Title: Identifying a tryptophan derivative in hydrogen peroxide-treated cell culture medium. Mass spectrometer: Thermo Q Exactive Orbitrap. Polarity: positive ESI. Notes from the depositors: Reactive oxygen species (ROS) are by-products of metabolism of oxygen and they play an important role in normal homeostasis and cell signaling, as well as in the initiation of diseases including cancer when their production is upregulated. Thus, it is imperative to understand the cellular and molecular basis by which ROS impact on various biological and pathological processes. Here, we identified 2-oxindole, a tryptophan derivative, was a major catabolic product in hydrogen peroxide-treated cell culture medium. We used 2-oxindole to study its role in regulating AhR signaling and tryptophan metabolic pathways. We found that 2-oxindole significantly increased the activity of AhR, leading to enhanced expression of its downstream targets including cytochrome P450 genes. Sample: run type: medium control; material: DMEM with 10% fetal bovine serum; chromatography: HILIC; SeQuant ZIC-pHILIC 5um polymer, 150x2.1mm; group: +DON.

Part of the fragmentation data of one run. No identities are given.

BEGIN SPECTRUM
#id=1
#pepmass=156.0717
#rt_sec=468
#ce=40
mz	I
60.0573	999
109.0637	775
138.0485	579
63.0180	545
58.0659	212
156.0723	175
107.0659	146
91.0402	79
110.0715	49
50.9126	40
END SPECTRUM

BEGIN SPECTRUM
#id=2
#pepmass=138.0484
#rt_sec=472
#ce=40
mz	I
91.1076	999
91.0402	641
63.0180	499
138.0486	296
91.1137	198
73.0840	161
92.1107	130
89.0423	92
78.0368	66
61.0024	60
END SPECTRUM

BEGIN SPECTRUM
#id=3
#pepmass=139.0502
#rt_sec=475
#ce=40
mz	I
92.1107	999
74.0873	138
END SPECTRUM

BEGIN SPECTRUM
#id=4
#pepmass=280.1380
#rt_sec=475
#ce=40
mz	I
217.7010	999
217.7261	579
72.0817	258
88.3568	250
END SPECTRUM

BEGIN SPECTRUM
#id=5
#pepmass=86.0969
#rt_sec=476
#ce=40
mz	I
70.0658	999
51.2934	89
56.5512	88
65.0611	82
END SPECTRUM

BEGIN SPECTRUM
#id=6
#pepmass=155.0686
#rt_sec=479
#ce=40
mz	I
59.0539	999
108.0601	987
63.0180	779
137.0453	776
59.0603	686
60.0575	385
108.0669	363
62.0147	347
138.0485	274
106.0622	196
END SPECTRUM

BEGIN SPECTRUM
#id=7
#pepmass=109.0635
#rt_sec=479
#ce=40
mz	I
63.0180	999
60.0572	450
END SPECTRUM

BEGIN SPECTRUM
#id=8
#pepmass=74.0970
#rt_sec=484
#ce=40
mz	I
74.0971	999
73.5313	26
END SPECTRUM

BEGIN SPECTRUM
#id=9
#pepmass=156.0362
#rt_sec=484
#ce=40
mz	I
60.0573	999
109.0636	955
63.0180	617
138.0485	584
107.0658	212
91.0401	80
78.0678	69
77.0279	52
89.0555	23
END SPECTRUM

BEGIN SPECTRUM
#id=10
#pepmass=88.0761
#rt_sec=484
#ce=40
mz	I
71.0692	999
62.4421	133
58.2828	123
56.7338	122
END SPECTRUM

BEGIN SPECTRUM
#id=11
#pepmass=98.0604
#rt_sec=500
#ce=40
mz	I
98.0603	999
70.0658	672
68.0501	422
87.0444	303
END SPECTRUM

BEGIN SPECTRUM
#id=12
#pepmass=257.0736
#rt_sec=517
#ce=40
mz	I
257.0740	999
218.1951	300
110.0717	133
157.0814	81
239.1104	73
62.9507	72
217.2480	67
90.9808	63
61.9961	63
88.0955	62
END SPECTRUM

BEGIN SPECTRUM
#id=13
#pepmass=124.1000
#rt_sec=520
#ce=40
mz	I
77.0918	999
59.0683	230
END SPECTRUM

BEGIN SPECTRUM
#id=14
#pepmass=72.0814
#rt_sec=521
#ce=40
mz	I
55.0549	999
72.0814	531
57.0580	285
56.0503	56
53.0393	43
END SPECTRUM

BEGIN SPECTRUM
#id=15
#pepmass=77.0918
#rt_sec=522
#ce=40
mz	I
59.0683	999
77.0918	451
61.0651	184
57.0528	36
55.1582	20
END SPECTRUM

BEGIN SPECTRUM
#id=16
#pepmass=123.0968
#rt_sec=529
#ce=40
mz	I
76.0885	999
58.0650	240
77.0918	145
107.8610	68
END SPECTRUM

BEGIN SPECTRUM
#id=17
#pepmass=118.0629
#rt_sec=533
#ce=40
mz	I
72.0814	999
55.0550	206
END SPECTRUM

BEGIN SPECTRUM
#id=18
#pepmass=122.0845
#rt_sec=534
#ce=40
mz	I
75.0762	999
122.0847	197
END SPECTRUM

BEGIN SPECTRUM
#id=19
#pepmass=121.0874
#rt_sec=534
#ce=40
mz	I
74.0792	999
121.0880	129
72.0517	60
106.8700	51
END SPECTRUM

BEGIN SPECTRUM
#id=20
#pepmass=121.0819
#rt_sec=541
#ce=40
mz	I
74.0792	999
END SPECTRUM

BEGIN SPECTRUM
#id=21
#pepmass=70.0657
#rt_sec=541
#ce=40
mz	I
70.0658	999
68.0502	12
63.0670	8
END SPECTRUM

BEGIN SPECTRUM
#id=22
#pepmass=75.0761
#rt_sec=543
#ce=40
mz	I
75.0762	999
73.0606	20
END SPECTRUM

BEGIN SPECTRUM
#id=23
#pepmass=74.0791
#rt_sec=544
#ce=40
mz	I
74.0792	999
72.0636	16
END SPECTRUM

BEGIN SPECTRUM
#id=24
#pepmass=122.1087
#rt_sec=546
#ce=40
mz	I
75.0762	999
END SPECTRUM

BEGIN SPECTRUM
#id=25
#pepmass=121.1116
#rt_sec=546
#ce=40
mz	I
74.0792	999
END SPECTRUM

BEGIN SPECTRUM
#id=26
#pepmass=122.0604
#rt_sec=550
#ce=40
mz	I
75.0762	999
END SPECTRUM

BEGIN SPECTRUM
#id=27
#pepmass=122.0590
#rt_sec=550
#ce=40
mz	I
75.0762	999
END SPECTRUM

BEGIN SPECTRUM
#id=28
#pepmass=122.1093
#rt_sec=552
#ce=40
mz	I
75.0762	999
END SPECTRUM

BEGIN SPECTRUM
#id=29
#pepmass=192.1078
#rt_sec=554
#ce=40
mz	I
145.0995	999
174.0847	654
98.0781	561
130.0676	290
127.0759	242
101.0695	226
156.0743	148
192.1079	91
57.0528	34
114.0727	34
END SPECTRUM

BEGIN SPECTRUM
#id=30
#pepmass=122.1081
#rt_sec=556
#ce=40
mz	I
75.0762	999
END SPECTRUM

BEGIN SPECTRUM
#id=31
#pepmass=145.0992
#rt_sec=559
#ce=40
mz	I
98.0781	999
145.0994	610
127.0761	420
114.0729	99
70.0558	44
133.8445	21
END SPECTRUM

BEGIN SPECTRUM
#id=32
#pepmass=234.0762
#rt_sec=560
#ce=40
mz	I
234.0762	999
144.9931	763
218.7746	643
218.7486	271
157.0816	242
226.1927	234
133.8423	195
158.1460	183
113.9264	181
END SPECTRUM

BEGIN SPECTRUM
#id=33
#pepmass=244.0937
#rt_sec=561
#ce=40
mz	I
220.7179	999
72.0814	900
78.2666	377
150.8378	356
52.8204	311
54.7901	310
75.8569	299
64.7501	295
56.5494	289
END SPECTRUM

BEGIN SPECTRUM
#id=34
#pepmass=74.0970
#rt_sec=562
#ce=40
mz	I
74.0971	999
65.6033	19
62.0807	18
66.1867	17
END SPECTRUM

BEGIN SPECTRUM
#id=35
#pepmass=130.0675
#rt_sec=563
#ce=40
mz	I
101.0698	999
130.0677	315
57.0526	124
71.9838	94
80.0192	72
END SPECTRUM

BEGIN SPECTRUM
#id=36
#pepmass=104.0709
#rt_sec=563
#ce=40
mz	I
75.7779	999
50.1187	996
79.2439	988
90.1582	979
79.4739	924
52.4502	905
END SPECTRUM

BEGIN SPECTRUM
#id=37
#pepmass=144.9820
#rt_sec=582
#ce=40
mz	I
98.0781	999
121.9666	584
62.9300	292
127.0762	284
64.9498	133
133.8497	117
69.8931	109
END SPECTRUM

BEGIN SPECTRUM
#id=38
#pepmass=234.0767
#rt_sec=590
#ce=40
mz	I
234.0764	999
218.7531	793
144.9933	745
218.7778	285
112.0744	236
END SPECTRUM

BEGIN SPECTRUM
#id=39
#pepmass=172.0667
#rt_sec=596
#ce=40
mz	I
77.0281	999
60.0572	469
78.0370	251
172.0673	207
154.0444	141
107.0656	123
102.1241	33
74.8915	29
70.9017	29
END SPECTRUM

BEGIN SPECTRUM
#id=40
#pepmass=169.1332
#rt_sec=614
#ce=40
mz	I
169.1341	999
51.2919	392
100.5295	371
88.3566	305
81.1480	298
114.2481	274
62.2082	264
70.8301	257
END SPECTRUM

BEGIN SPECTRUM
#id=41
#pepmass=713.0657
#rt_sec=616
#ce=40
mz	I
353.4391	999
338.0477	862
226.1994	827
709.8438	764
279.2578	759
628.3512	752
225.9237	642
186.9388	626
201.8928	594
141.9420	531
END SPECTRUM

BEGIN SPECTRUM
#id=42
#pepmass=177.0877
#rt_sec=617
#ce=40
mz	I
101.0682	999
177.0879	839
103.0552	364
75.9294	342
84.9085	334
75.0743	329
END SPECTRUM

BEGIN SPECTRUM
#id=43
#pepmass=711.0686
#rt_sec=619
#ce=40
mz	I
338.0512	999
336.0533	416
177.0432	351
285.0477	301
444.0578	270
461.6634	268
157.0800	266
481.4789	263
353.4193	261
133.8456	255
END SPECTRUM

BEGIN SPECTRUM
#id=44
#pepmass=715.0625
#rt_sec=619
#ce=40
mz	I
340.0475	999
338.0498	775
628.3289	652
279.2646	587
133.8449	586
177.0431	520
466.8125	507
393.0488	503
186.9442	482
431.7763	453
END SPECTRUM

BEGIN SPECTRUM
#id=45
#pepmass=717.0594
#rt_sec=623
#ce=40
mz	I
220.8827	999
279.2469	400
628.3098	368
504.5705	340
169.7888	330
71.0327	300
END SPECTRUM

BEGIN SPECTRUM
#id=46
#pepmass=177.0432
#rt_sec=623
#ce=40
mz	I
101.0682	999
50.2130	122
88.3570	118
92.8166	103
69.8108	98
72.8416	97
74.6150	94
70.8858	92
80.1762	92
END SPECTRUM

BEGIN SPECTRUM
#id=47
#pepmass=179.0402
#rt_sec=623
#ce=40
mz	I
88.3561	999
58.4539	754
164.5725	748
167.9091	716
164.6335	688
END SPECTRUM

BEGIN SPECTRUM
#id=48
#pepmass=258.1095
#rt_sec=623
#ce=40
mz	I
104.1075	999
258.1084	362
186.9375	164
86.0967	121
71.0734	116
60.0814	114
124.9996	100
94.0556	96
END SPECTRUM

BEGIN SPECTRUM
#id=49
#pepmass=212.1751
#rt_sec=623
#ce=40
mz	I
212.1758	999
88.0762	321
76.8773	83
119.0345	83
END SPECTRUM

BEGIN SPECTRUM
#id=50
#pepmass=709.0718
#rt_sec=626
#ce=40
mz	I
216.7789	999
336.0523	259
216.7532	205
279.2664	179
283.0491	167
133.8470	159
412.7201	158
226.2047	155
177.0430	143
186.9445	140
END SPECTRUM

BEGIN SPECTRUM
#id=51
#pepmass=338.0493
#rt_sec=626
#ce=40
mz	I
216.7578	999
226.1995	224
279.2634	171
153.1983	160
96.0054	152
END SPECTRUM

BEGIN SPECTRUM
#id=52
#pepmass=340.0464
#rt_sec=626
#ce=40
mz	I
218.1505	999
102.9953	205
226.2011	195
283.0663	193
137.0940	185
157.0841	176
162.0532	171
END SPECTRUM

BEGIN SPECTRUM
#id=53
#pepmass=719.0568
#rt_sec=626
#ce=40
mz	I
303.5475	999
709.4664	593
133.8407	531
174.3816	492
226.5667	464
179.7057	436
230.9426	422
END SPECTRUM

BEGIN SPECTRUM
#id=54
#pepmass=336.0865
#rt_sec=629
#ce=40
mz	I
216.7823	999
336.0866	893
104.1075	640
202.9768	398
176.9605	376
216.8080	330
226.1914	256
324.9145	179
319.3146	172
180.9615	162
END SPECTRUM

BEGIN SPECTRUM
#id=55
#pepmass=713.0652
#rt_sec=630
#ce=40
mz	I
338.0510	999
179.0407	868
177.0433	660
340.0461	611
628.3383	386
446.0506	380
285.0463	367
186.9410	350
336.0563	332
226.2032	331
END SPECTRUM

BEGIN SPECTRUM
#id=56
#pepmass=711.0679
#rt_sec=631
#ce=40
mz	I
338.0492	999
177.0426	814
285.0470	548
444.0553	530
336.0520	466
179.0406	444
283.0503	347
391.0532	339
340.0468	318
446.0534	293
END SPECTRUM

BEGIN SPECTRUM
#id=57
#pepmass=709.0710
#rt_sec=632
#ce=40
mz	I
336.0519	999
177.0428	997
338.0479	769
444.0551	746
226.2090	659
495.9536	585
442.0609	559
230.2654	532
169.1779	515
56.0095	495
END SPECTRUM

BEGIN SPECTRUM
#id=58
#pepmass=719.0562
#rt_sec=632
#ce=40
mz	I
186.9374	999
226.2120	992
468.1591	920
578.4671	851
95.9491	817
106.0058	787
183.1319	755
END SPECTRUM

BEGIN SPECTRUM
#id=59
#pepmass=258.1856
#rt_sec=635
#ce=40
mz	I
104.1073	999
172.9786	458
52.9291	453
169.9923	427
102.8676	408
55.9694	406
61.9069	393
END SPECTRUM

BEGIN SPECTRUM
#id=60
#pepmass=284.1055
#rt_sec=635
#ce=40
mz	I
284.1065	999
221.2590	374
86.0970	279
125.0005	135
133.8457	116
64.0016	96
211.9854	94
END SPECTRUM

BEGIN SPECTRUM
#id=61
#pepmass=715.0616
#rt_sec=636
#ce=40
mz	I
340.0472	999
179.0407	822
338.0496	769
446.0538	589
177.0430	552
287.0447	525
285.0467	443
342.0448	437
395.0477	405
181.0376	394
END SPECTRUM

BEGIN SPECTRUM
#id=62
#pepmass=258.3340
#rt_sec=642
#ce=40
mz	I
218.1910	999
226.1949	234
62.5682	181
103.4816	171
129.4197	142
83.4885	142
61.3263	139
65.7088	139
END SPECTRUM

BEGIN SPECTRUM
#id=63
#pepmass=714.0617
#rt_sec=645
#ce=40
mz	I
710.1352	999
462.0735	814
475.7944	727
148.8203	609
83.9894	601
191.9812	593
END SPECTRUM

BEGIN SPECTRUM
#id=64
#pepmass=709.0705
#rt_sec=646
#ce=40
mz	I
218.1943	999
336.0532	379
338.0508	271
177.0436	255
283.0484	215
418.1832	201
390.1202	195
440.3706	190
439.9322	189
493.7703	186
END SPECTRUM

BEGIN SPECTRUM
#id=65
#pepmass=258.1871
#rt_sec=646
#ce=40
mz	I
104.1071	999
225.8015	957
226.2004	951
98.1013	819
157.0782	728
55.0192	588
END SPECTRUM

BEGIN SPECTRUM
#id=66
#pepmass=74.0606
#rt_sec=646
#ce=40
mz	I
56.0502	999
74.0607	819
57.0342	571
51.2933	44
53.0881	35
57.5343	35
END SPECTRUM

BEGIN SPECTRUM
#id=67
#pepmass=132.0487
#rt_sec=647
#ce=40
mz	I
90.0555	999
87.0558	44
END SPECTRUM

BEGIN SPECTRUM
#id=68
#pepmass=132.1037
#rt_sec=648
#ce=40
mz	I
90.0555	999
125.3851	69
END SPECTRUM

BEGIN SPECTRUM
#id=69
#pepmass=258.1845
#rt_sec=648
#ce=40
mz	I
218.1811	999
104.1072	484
218.2068	460
157.0812	346
226.1954	288
143.8383	280
172.9868	248
78.0661	245
END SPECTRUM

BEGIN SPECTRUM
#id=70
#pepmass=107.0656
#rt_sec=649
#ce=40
mz	I
60.0573	999
107.0660	80
89.0555	51
89.2127	24
56.5480	23
69.5696	20
END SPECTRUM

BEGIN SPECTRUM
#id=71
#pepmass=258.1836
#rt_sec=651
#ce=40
mz	I
218.1902	999
115.4113	224
104.1076	199
173.4563	163
103.7552	153
110.5802	146
79.8081	144
140.5472	142
86.0121	141
56.5494	140
END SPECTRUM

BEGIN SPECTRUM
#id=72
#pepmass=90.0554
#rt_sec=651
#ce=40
mz	I
72.0814	999
70.0657	79
90.0558	63
74.9060	53
83.9095	44
END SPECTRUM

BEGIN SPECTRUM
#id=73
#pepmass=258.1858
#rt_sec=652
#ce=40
mz	I
220.2415	999
104.1078	645
220.2668	525
226.1994	422
157.8476	330
56.9214	323
END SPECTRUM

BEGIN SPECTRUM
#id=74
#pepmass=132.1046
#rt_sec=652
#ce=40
mz	I
90.0556	999
63.4494	65
77.7001	59
END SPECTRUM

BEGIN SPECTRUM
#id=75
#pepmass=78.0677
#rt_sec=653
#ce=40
mz	I
60.0572	999
78.0678	704
60.0443	644
56.5502	187
62.3129	131
54.9125	116
51.2936	111
END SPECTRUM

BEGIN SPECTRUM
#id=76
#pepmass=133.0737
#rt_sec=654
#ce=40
mz	I
91.0589	999
90.0555	470
86.0712	194
87.0746	151
END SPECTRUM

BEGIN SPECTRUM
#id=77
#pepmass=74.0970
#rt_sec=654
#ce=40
mz	I
74.0971	999
56.0502	952
57.0342	468
64.4880	26
END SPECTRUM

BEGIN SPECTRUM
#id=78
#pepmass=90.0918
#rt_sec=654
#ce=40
mz	I
72.0814	999
90.0918	399
70.0659	105
END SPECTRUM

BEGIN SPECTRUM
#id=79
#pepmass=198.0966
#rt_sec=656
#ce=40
mz	I
135.4482	999
69.8142	910
163.4528	909
145.7608	901
136.8145	872
101.2016	825
50.1501	792
50.1355	785
END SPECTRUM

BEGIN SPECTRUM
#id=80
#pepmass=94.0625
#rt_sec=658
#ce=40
mz	I
94.0627	999
66.2608	514
79.9837	499
END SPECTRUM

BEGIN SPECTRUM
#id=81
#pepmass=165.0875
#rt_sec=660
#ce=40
mz	I
118.0793	999
165.0878	296
89.0684	182
100.0560	117
88.0606	64
102.0716	58
60.0572	44
87.0529	23
END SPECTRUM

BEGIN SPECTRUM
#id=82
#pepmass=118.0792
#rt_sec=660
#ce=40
mz	I
118.0792	999
89.0683	592
100.0559	400
60.0572	217
88.0610	45
END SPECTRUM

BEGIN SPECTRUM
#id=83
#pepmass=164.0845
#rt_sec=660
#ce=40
mz	I
117.0746	999
164.0842	519
117.0829	467
118.0792	203
88.0655	173
89.0689	134
101.0679	111
99.0528	107
88.0713	105
147.9683	83
END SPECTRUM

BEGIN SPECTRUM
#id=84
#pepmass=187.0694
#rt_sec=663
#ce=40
mz	I
187.0696	999
140.0477	111
69.9303	102
82.9529	96
97.1326	96
67.0584	93
55.9825	88
END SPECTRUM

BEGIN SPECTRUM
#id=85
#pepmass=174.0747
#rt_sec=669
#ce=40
mz	I
156.0640	999
157.0482	378
174.0740	242
108.9632	122
END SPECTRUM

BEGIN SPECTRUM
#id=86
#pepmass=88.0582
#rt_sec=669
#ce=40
mz	I
88.0583	999
59.0602	713
56.5500	95
56.0130	75
80.8484	70
62.6582	69
66.5836	69
55.3254	63
71.3669	62
END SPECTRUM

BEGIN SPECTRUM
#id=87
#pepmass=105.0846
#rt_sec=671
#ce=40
mz	I
88.0584	999
59.0603	466
END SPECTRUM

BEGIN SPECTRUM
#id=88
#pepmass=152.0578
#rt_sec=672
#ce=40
mz	I
88.0583	999
135.0666	690
59.0602	90
105.0847	55
106.0686	20
END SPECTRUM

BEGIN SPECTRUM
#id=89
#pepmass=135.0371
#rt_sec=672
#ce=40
mz	I
88.0583	999
59.0603	82
89.0426	41
106.0687	22
END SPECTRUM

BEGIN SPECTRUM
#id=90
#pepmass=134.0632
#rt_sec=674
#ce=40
mz	I
87.0549	999
88.0583	206
134.0628	197
58.0569	61
59.0605	44
88.0386	37
END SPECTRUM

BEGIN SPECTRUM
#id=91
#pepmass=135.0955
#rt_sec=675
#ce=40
mz	I
88.0583	999
59.0602	101
89.0424	51
106.0688	24
END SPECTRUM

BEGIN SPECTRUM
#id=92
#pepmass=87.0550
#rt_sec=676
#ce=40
mz	I
87.0549	999
58.0568	460
59.0600	161
50.0652	97
END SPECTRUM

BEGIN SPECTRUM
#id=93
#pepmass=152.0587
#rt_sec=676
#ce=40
mz	I
88.0583	999
135.0664	758
59.0602	92
105.0846	64
106.0686	25
END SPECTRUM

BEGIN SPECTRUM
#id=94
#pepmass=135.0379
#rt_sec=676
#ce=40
mz	I
88.0583	999
59.0602	84
89.0422	47
106.0687	25
END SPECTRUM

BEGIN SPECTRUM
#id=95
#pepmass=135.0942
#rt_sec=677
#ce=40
mz	I
88.0583	999
59.0603	86
89.0422	47
106.0688	25
END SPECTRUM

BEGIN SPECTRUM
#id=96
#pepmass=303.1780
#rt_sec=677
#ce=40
mz	I
186.9364	999
279.2433	978
281.3299	758
53.0394	707
END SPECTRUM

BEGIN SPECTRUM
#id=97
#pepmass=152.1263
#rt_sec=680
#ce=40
mz	I
88.0584	999
135.0666	840
59.0603	83
105.0844	56
END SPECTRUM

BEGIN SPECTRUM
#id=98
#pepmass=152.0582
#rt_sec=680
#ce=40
mz	I
88.0583	999
135.0665	808
59.0602	74
105.0847	64
106.0687	26
END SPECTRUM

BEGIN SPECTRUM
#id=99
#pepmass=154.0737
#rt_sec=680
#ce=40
mz	I
89.0554	999
107.0658	276
136.0636	270
88.0584	229
137.0707	207
60.0573	128
90.0626	97
154.0745	88
59.0604	38
133.8470	23
END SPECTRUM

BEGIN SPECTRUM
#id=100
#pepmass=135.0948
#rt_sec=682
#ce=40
mz	I
88.0583	999
59.0603	88
89.0425	41
END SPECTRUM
